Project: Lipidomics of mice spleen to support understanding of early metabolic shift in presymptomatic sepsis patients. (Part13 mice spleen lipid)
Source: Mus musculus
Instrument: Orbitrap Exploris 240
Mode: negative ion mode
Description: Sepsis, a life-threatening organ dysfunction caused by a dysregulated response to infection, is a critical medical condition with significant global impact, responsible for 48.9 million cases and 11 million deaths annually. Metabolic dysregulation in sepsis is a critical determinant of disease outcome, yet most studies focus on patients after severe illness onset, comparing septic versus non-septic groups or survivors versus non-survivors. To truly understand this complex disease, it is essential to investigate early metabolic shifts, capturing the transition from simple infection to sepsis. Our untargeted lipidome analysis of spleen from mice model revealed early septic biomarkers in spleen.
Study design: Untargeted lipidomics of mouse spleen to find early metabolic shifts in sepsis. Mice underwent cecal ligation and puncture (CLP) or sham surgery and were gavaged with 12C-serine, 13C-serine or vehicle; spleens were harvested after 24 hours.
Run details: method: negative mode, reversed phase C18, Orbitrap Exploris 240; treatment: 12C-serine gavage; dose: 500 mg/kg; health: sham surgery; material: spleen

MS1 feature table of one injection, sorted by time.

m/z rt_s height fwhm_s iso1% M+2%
539.092 207 3.4e5 4 - -
777.083 207 3.3e5 5 64 -
741.153 207 3.2e5 5 - -
807.155 207 3.1e5 3 - -
685.131 207 3.1e5 5 - -
201.071 207 2.8e5 4 - -
937.335 207 2.5e5 5 - -
773.971 207 2.3e5 8 - -
595.097 208 1.2e6 4 57 46
1117.211 208 9.2e5 3 67 34
641.103 208 7.9e5 4 - -
1205.260 208 7.4e5 3 88 -
642.107 208 6.2e5 4 57 29
795.088 208 6.1e5 4 48 -
696.148 208 3.9e5 5 67 -
683.134 208 3.7e5 5 - -
709.097 208 3.4e5 5 - -
684.136 208 2.9e5 4 - -
824.042 208 2.7e5 5 62 -
771.975 208 2.5e5 5 - -
721.963 208 2.2e5 5 - -
700.022 208 2.1e5 3 - -
759.003 209 9.8e5 5 53 95
712.069 209 2.8e5 7 - -
695.055 209 2.4e5 5 - -
579.070 210 4.1e5 3 33 21
669.120 210 2.7e5 4 - -
804.014 211 2.8e5 3 56 -
1336.154 211 2.2e5 4 116 -
785.092 211 1.9e6 4 66 54
759.987 211 1.6e6 3 66 71
734.096 211 5.4e5 3 64 41
770.017 211 5.1e5 3 68 49
713.068 211 2.9e5 5 - -
795.963 212 1.2e6 3 66 105
799.959 212 5.8e5 3 49 28
759.075 212 3.3e5 3 66 48
891.079 212 2.7e5 5 72 60
493.242 212 2.5e5 13 - -
910.004 213 2.4e5 5 80 87
